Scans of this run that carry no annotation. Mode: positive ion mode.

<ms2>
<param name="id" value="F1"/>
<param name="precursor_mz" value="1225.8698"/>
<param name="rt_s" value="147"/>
<mzs>337.252 355.263 356.266 373.274 374.277 391.283 392.286 817.580</mzs>
<intensities>4 66 14 100 20 15 4 5</intensities>
</ms2>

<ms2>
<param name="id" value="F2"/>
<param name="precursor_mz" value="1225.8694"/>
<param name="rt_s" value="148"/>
<mzs>337.252 355.263 356.266 373.274 374.277 391.283</mzs>
<intensities>4 49 10 100 19 13</intensities>
</ms2>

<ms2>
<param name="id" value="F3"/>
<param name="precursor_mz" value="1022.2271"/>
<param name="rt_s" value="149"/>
<mzs>129.073 261.152 337.251 355.261 356.194 356.267 357.263 373.273 374.279 391.287 503.298 528.334 610.339 613.321</mzs>
<intensities>11 10 20 100 8 25 8 75 40 9 8 8 10 8</intensities>
</ms2>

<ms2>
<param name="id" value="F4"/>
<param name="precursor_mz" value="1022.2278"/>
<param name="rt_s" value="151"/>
<mzs>337.252 355.263 356.266 373.274 374.277 391.284 392.287</mzs>
<intensities>7 69 16 100 20 56 13</intensities>
</ms2>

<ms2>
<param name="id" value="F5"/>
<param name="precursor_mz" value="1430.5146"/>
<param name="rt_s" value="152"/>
<mzs>337.252 355.263 356.267 373.273 374.276 391.284 392.287 817.581 818.583 819.586</mzs>
<intensities>4 43 10 87 23 100 23 24 14 4</intensities>
</ms2>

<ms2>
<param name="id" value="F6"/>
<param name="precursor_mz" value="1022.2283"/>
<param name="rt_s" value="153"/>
<mzs>337.252 355.263 356.266 373.274 374.276 391.284 392.287</mzs>
<intensities>7 68 16 100 24 65 15</intensities>
</ms2>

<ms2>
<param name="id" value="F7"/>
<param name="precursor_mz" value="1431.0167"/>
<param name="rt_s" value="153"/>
<mzs>337.251 355.262 356.266 373.273 374.277 375.279 391.283 392.287 393.291 817.580 818.584 819.585</mzs>
<intensities>6 45 13 98 32 4 100 32 5 20 16 5</intensities>
</ms2>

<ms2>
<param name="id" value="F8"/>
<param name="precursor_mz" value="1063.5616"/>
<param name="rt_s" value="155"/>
<mzs>413.305 655.275 656.277 657.282</mzs>
<intensities>6 100 48 13</intensities>
</ms2>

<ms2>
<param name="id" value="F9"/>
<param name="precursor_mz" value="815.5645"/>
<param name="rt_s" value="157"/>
<mzs>247.169 353.247 355.263 356.264 371.258 373.273 374.275 389.266</mzs>
<intensities>5 12 48 12 7 100 20 5</intensities>
</ms2>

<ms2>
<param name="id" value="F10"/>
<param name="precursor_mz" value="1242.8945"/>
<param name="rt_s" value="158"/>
<mzs>355.263 356.266 373.273 374.275 391.282 426.321 427.324 429.258 431.274 799.571 800.574 817.579 818.582</mzs>
<intensities>11 5 100 23 11 33 10 7 13 5 4 21 11</intensities>
</ms2>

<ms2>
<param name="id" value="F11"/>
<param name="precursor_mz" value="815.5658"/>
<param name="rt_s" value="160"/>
<mzs>261.184 337.253 353.246 354.246 355.262 356.265 371.258 372.264 373.272 374.274 389.268 390.267 407.275 429.257</mzs>
<intensities>9 9 28 9 84 30 27 8 100 32 45 8 12 9</intensities>
</ms2>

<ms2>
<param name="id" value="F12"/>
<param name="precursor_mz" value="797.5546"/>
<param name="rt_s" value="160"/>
<mzs>157.100 161.133 175.145 337.251 353.243 354.249 355.262 356.267 357.276 371.257 373.272 374.275 389.267 390.270</mzs>
<intensities>13 12 13 12 39 14 100 30 23 33 79 25 49 18</intensities>
</ms2>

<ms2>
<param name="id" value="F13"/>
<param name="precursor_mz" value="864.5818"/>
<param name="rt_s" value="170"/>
<mzs>124.075 180.102 181.106 254.246 303.169 304.172 305.177 343.162 468.247 469.256 470.261 593.335</mzs>
<intensities>4 59 9 7 100 23 9 7 12 5 7 8</intensities>
</ms2>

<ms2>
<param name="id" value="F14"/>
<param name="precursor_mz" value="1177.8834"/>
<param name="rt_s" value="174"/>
<mzs>339.267 357.278 358.281 359.284 375.288 376.291</mzs>
<intensities>7 100 24 5 22 5</intensities>
</ms2>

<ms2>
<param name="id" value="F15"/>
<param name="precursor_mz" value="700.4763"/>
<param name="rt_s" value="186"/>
<mzs>197.189 238.252 250.253 268.262 269.265 270.278 286.273 288.289</mzs>
<intensities>4 7 5 100 19 28 7 20</intensities>
</ms2>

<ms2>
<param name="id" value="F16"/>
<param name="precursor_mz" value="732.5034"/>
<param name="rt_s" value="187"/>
<mzs>126.024 184.073 185.080 268.260 282.278 283.287 300.288 318.299 319.304 320.302 337.233 339.243 340.278 730.426</mzs>
<intensities>6 100 8 11 26 6 26 90 23 7 7 8 11 6</intensities>
</ms2>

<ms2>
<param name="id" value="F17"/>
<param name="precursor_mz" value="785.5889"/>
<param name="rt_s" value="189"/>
<mzs>161.131 175.150 184.074 189.163 201.163 275.201 337.252 339.263 355.263 356.263 357.277 358.281 359.284 373.271</mzs>
<intensities>8 7 74 10 7 8 8 9 18 8 100 31 7 12</intensities>
</ms2>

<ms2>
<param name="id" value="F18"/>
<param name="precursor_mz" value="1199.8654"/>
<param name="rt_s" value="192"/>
<mzs>415.282 416.285 433.293 434.295 807.572 808.576</mzs>
<intensities>100 23 19 5 15 7</intensities>
</ms2>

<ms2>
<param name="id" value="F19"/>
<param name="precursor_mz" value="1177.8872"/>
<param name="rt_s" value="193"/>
<mzs>339.269 357.280 357.900 358.283 359.285 375.290 376.292 393.299 767.581 785.593 786.595</mzs>
<intensities>11 100 4 61 5 49 10 4 5 29 18</intensities>
</ms2>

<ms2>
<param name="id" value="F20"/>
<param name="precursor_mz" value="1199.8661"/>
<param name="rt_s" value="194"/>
<mzs>415.282 416.285 433.292 434.295 807.574 808.577</mzs>
<intensities>100 21 18 6 13 7</intensities>
</ms2>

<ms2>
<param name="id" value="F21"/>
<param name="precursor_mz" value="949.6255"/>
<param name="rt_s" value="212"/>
<mzs>104.106 184.073 185.076 478.329 496.339 497.342 498.345 518.321</mzs>
<intensities>14 61 4 6 100 25 5 5</intensities>
</ms2>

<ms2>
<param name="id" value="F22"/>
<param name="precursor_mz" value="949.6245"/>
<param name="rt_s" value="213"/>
<mzs>104.106 184.073 478.327 496.339 497.342 498.345</mzs>
<intensities>16 42 8 100 24 6</intensities>
</ms2>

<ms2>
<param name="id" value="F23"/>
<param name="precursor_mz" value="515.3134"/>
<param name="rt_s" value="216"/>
<mzs>104.106 146.982 184.073 313.273 314.277 415.224 459.247 460.251 478.328</mzs>
<intensities>36 25 5 30 6 5 100 14 5</intensities>
</ms2>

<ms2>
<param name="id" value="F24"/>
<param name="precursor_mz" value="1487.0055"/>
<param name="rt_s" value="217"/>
<mzs>104.106 184.073 496.341 497.343 991.673 992.675 993.680</mzs>
<intensities>9 10 100 25 53 28 7</intensities>
</ms2>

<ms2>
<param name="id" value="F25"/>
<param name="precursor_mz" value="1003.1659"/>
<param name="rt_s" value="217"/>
<mzs>104.107 184.073 459.248 460.252 478.328 496.340 497.343 498.345 508.339 510.354 518.321 519.325 991.674 992.676</mzs>
<intensities>37 40 23 5 5 100 27 6 5 4 69 21 17 9</intensities>
</ms2>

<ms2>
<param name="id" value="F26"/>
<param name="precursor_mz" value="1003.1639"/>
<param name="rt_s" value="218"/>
<mzs>104.106 184.073 185.075 459.248 460.252 478.329 496.339 497.343 498.341 508.340 518.321 519.324 991.670 992.672</mzs>
<intensities>33 32 5 21 6 8 100 27 5 5 62 18 14 8</intensities>
</ms2>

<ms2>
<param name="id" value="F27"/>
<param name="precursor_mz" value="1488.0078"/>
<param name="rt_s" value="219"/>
<mzs>104.106 184.073 478.328 496.340 497.343 498.346 599.439 991.671 992.674 993.679</mzs>
<intensities>9 11 4 100 26 5 5 46 22 10</intensities>
</ms2>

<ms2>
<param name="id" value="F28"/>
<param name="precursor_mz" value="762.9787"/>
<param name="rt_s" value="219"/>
<mzs>104.106 184.073 185.075 459.248 478.326 515.312 515.813 518.318</mzs>
<intensities>20 100 11 9 4 5 4 6</intensities>
</ms2>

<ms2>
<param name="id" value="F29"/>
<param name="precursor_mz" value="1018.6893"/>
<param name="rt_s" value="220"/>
<mzs>104.106 184.073 185.076 459.249 496.339 497.342 518.321 519.324 522.355 523.357 1018.691</mzs>
<intensities>12 100 6 5 47 14 7 7 32 9 6</intensities>
</ms2>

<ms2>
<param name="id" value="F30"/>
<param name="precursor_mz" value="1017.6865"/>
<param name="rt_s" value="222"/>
<mzs>104.106 184.073 185.076 459.247 478.328 496.339 497.343 518.320 519.324 522.354 523.358 1017.684</mzs>
<intensities>18 100 6 10 5 70 15 22 13 37 11 11</intensities>
</ms2>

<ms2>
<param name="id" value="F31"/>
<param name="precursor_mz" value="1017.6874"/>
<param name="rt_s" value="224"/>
<mzs>104.106 184.073 185.076 459.249 478.329 496.339 497.341 518.320 519.326 522.356 523.357 1017.687</mzs>
<intensities>22 100 10 5 8 66 15 12 5 46 14 16</intensities>
</ms2>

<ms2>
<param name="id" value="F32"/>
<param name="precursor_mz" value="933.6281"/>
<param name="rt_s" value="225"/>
<mzs>104.106 184.073 185.074 438.298 478.330 496.339 497.341 498.344 522.358 532.356 544.338</mzs>
<intensities>30 44 4 4 6 100 30 10 5 4 10</intensities>
</ms2>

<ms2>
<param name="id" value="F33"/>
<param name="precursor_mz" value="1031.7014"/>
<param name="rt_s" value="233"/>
<mzs>104.106 105.107 184.073 492.347 504.342 510.355 511.356 512.360 522.355 523.358 524.360 532.338 544.337 1031.702</mzs>
<intensities>38 5 72 8 8 75 20 5 100 29 8 6 8 21</intensities>
</ms2>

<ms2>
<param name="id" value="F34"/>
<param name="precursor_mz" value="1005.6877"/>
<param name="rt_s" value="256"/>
<mzs>104.106 184.074 506.361 524.371 525.374 526.378</mzs>
<intensities>11 42 4 100 28 6</intensities>
</ms2>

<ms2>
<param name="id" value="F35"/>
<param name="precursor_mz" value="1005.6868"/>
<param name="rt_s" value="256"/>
<mzs>104.106 184.073 506.361 524.370 525.373 526.376</mzs>
<intensities>13 33 6 100 26 5</intensities>
</ms2>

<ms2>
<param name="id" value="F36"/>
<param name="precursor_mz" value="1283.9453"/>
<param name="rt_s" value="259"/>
<mzs>104.106 184.073 185.076 524.370 525.374 760.583 761.588 1283.944</mzs>
<intensities>8 100 6 41 13 25 14 13</intensities>
</ms2>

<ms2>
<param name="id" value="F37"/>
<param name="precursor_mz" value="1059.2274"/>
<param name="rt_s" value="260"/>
<mzs>104.106 105.109 184.072 487.279 488.282 506.357 524.370 525.375 526.375 546.352 547.356 627.468 1047.731 1048.732</mzs>
<intensities>35 7 36 22 6 6 100 33 6 79 23 5 14 11</intensities>
</ms2>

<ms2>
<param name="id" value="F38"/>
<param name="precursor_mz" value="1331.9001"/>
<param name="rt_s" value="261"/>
<mzs>104.106 184.073 487.281 488.285 524.367 538.392 546.354 547.357 548.357 1066.704 1069.713 1070.721 1071.718</mzs>
<intensities>36 10 22 5 11 8 100 27 7 5 39 21 7</intensities>
</ms2>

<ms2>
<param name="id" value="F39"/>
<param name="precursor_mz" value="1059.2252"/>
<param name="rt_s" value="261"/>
<mzs>104.106 184.073 487.279 524.370 525.374 526.375 536.369 538.385 546.351 547.354 548.360 1047.735 1048.733 1049.736</mzs>
<intensities>35 41 29 100 33 10 9 7 68 29 6 16 11 7</intensities>
</ms2>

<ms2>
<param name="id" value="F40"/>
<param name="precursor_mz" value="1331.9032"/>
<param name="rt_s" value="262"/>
<mzs>104.106 184.072 487.278 488.281 524.368 525.376 538.388 546.352 547.356 548.356 806.563 1069.716 1070.719 1071.726</mzs>
<intensities>43 5 26 6 9 5 6 100 42 10 4 36 21 5</intensities>
</ms2>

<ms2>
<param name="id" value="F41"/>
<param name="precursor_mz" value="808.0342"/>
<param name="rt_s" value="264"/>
<mzs>86.097 104.106 105.109 146.979 184.073 341.304 487.179 487.279 488.287 524.363 543.343 546.352 547.355 747.494</mzs>
<intensities>10 74 13 24 82 12 11 100 41 13 15 77 38 11</intensities>
</ms2>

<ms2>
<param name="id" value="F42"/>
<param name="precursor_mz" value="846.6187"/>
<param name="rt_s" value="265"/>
<mzs>104.107 487.280 488.283 546.353 547.355</mzs>
<intensities>23 52 13 100 24</intensities>
</ms2>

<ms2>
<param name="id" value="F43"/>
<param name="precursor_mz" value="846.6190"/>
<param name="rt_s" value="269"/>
<mzs>104.106 487.279 488.281 546.352 547.355 548.360</mzs>
<intensities>37 72 14 100 28 6</intensities>
</ms2>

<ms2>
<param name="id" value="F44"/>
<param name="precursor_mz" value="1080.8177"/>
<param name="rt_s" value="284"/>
<mzs>146.981 164.991 577.517 578.529 599.502 600.501 723.491 724.499 780.551 781.554 782.565 783.568 784.574 785.574</mzs>
<intensities>35 5 7 6 19 8 39 15 14 5 100 47 12 4</intensities>
</ms2>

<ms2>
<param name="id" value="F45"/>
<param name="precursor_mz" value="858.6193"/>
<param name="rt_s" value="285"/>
<mzs>86.095 104.106 146.983 355.315 501.206 501.296 502.299 556.365 558.489 559.487 560.290 560.366 561.369 562.384</mzs>
<intensities>5 43 13 10 9 82 23 6 8 7 8 100 33 8</intensities>
</ms2>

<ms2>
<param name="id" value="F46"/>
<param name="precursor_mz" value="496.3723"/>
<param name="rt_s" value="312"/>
<mzs>86.096 104.109 125.000 132.082 155.009 184.073 185.078 205.194 258.117 313.276 322.348 323.345 340.355 421.320</mzs>
<intensities>8 16 19 8 13 100 8 7 8 7 42 12 10 8</intensities>
</ms2>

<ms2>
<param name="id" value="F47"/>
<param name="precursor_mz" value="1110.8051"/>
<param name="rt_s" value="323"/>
<mzs>146.982 577.518 599.499 600.507 723.493 724.497 725.500 780.552 782.566 783.569 784.571</mzs>
<intensities>25 8 20 8 32 14 5 5 100 46 12</intensities>
</ms2>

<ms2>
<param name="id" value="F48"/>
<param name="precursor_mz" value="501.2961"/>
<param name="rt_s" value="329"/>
<mzs>104.104 146.104 153.045 155.104 184.076 195.078 261.143 307.248 322.276 443.187 463.277 477.525 499.384 501.297</mzs>
<intensities>5 7 6 4 5 4 4 5 6 5 5 4 4 100</intensities>
</ms2>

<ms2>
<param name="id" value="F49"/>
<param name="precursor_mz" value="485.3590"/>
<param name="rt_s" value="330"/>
<mzs>122.097 140.069 148.087 165.090 166.088 167.082 167.099 168.101 214.053 256.182 321.275 322.281 341.302 485.358</mzs>
<intensities>2 2 2 3 3 2 4 2 2 2 13 2 3 100</intensities>
</ms2>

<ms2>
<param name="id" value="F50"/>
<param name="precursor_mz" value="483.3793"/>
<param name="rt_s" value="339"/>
<mzs>116.067 144.096 162.141 187.068 202.113 211.150 275.273 321.275 322.278 355.223 427.294 480.074 481.357 483.375</mzs>
<intensities>13 13 12 17 12 12 13 31 29 13 25 12 13 100</intensities>
</ms2>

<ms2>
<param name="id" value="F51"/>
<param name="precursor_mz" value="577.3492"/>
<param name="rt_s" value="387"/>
<mzs>98.105 121.098 155.082 164.916 171.067 182.104 184.074 185.075 197.077 291.235 393.356 560.505 575.411 577.350</mzs>
<intensities>8 7 7 13 9 8 25 7 8 7 9 9 8 100</intensities>
</ms2>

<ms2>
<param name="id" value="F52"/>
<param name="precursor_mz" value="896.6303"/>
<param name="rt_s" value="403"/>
<mzs>264.267 272.260 282.279 283.282 300.290 319.302 518.496 536.500 537.505 554.513 555.518 556.513 572.521 573.529</mzs>
<intensities>16 11 60 14 22 6 7 24 9 100 38 11 67 27</intensities>
</ms2>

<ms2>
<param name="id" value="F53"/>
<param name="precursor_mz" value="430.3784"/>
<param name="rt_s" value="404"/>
<mzs>137.097 149.096 164.083 165.091 166.093 191.106 205.122 430.378</mzs>
<intensities>7 4 18 100 11 4 11 12</intensities>
</ms2>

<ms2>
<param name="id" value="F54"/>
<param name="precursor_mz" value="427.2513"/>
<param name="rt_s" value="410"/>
<mzs>164.982 165.091 179.002 197.011 198.990 213.007 214.985 229.001 232.996 233.995 247.011 248.991 281.071 427.252</mzs>
<intensities>29 94 45 73 45 51 40 64 82 29 100 45 32 42</intensities>
</ms2>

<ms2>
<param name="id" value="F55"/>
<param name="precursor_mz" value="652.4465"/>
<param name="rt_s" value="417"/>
<mzs>121.100 176.105 184.074 205.102 218.153 219.155 252.272 262.255 264.268 265.269 282.277 368.382 435.299 436.302</mzs>
<intensities>7 8 9 5 100 17 6 7 12 6 10 7 80 25</intensities>
</ms2>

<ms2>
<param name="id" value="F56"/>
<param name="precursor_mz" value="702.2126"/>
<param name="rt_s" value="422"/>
<mzs>184.071 223.063 225.044 285.009 299.063 300.059 355.070 356.069 357.065 359.027 360.030 371.098 373.082 429.088</mzs>
<intensities>42 56 30 42 56 35 100 33 18 49 18 28 17 18</intensities>
</ms2>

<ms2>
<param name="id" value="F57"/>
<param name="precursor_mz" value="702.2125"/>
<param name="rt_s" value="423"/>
<mzs>167.054 184.073 223.063 225.043 285.009 299.062 300.061 355.069 356.068 357.068 359.028 371.099 373.082 429.087</mzs>
<intensities>36 39 74 40 30 60 21 100 33 27 58 26 22 31</intensities>
</ms2>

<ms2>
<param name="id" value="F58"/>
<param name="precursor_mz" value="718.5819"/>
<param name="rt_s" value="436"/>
<mzs>184.074 185.077 252.268 264.268 265.272 282.278 300.289 301.292 318.299 518.489 538.515 539.521 556.533 557.531</mzs>
<intensities>38 9 13 100 25 36 28 14 15 18 34 26 10 12</intensities>
</ms2>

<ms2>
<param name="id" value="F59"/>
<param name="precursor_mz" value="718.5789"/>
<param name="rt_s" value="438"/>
<mzs>184.074 252.267 253.274 264.236 264.269 265.265 272.250 282.273 300.284 520.503 536.492 538.520 539.527 556.531</mzs>
<intensities>54 35 9 15 100 31 12 25 15 23 10 39 12 25</intensities>
</ms2>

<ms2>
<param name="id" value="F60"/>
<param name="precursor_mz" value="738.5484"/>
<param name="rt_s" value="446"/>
<mzs>86.095 104.106 133.140 175.036 176.150 184.073 185.080 229.215 296.269 361.273 411.382 505.342 621.428 738.548</mzs>
<intensities>3 3 3 3 3 38 9 4 3 3 3 3 3 100</intensities>
</ms2>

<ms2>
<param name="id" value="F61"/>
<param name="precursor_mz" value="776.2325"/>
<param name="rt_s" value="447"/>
<mzs>167.055 184.071 223.063 225.044 285.008 299.061 300.062 355.069 356.069 357.066 359.029 371.102 373.080 429.087</mzs>
<intensities>22 22 54 24 36 70 22 100 29 16 49 28 25 20</intensities>
</ms2>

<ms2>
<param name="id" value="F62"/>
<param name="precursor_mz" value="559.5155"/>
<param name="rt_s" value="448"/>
<mzs>170.186 193.061 196.111 236.237 254.283 264.269 268.266 273.186 282.287 285.264 286.267 309.294 540.507 559.519</mzs>
<intensities>8 6 7 11 7 13 10 7 9 8 7 6 8 100</intensities>
</ms2>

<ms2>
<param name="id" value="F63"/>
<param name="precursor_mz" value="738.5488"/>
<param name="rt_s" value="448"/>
<mzs>56.034 86.108 98.985 135.116 184.041 184.072 195.125 301.291 375.228 607.422 735.478 735.569 736.582 738.547</mzs>
<intensities>5 6 6 9 6 20 6 7 5 8 6 5 5 100</intensities>
</ms2>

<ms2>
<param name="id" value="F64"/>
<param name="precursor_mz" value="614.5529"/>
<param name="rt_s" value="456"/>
<mzs>115.085 116.083 120.075 125.104 177.161 189.155 252.269 264.267 265.268 282.276 351.292 352.283 611.487 612.420</mzs>
<intensities>22 10 11 11 10 11 25 100 22 27 14 11 12 11</intensities>
</ms2>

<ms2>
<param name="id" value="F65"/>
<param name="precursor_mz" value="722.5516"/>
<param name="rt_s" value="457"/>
<mzs>117.087 184.074 194.122 214.181 264.271 284.294 429.283 505.328 538.508 539.527 540.523 546.690 661.440 722.552</mzs>
<intensities>11 26 11 10 10 9 9 12 10 13 12 11 10 100</intensities>
</ms2>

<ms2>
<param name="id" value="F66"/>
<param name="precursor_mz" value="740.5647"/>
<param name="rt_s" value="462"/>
<mzs>95.078 99.045 106.068 164.006 165.091 184.073 355.280 400.964 408.778 455.361 525.355 737.464 738.545 740.568</mzs>
<intensities>8 8 8 7 13 8 8 8 8 8 9 10 9 100</intensities>
</ms2>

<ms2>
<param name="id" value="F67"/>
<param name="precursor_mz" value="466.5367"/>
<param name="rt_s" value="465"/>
<mzs>137.108 214.252 235.135 242.276 287.185 298.347 426.261 466.535</mzs>
<intensities>8 6 7 6 7 6 7 100</intensities>
</ms2>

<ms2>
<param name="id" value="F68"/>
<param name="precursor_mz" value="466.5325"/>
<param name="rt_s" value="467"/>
<mzs>95.088 177.092 184.209 242.278 249.977 270.325 466.536</mzs>
<intensities>12 7 9 5 7 9 100</intensities>
</ms2>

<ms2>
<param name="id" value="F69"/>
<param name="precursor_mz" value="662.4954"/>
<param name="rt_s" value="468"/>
<mzs>107.063 111.123 164.071 234.152 235.148 282.259 299.252 335.258 404.256 594.505 595.507 596.514 600.568 601.571</mzs>
<intensities>11 9 10 14 14 9 9 14 10 100 38 9 15 16</intensities>
</ms2>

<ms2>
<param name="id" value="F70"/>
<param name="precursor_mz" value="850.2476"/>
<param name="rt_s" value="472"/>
<mzs>167.054 223.064 285.007 297.084 299.062 341.021 355.069 356.069 357.063 359.027 360.028 371.100 373.083 429.086</mzs>
<intensities>26 31 30 15 44 17 100 32 18 50 22 38 19 25</intensities>
</ms2>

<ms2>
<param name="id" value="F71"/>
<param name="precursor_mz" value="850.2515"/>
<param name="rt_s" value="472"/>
<mzs>167.056 223.064 225.043 285.008 299.061 341.015 355.068 356.069 357.064 359.027 371.099 372.099 373.081 429.086</mzs>
<intensities>17 46 20 31 36 23 100 49 20 52 33 15 24 31</intensities>
</ms2>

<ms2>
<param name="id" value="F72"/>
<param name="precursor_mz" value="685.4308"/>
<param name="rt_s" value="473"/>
<mzs>120.966 164.009 175.133 202.125 249.152 278.225 282.277 299.049 345.895 525.363 643.530 666.619 683.445 685.434</mzs>
<intensities>8 10 7 7 6 7 10 6 6 6 6 9 7 100</intensities>
</ms2>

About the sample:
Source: Mus musculus
Acquired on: impact
Sample: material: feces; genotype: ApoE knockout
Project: ApoE-Knockout Mice Hypoxia Antibiotics
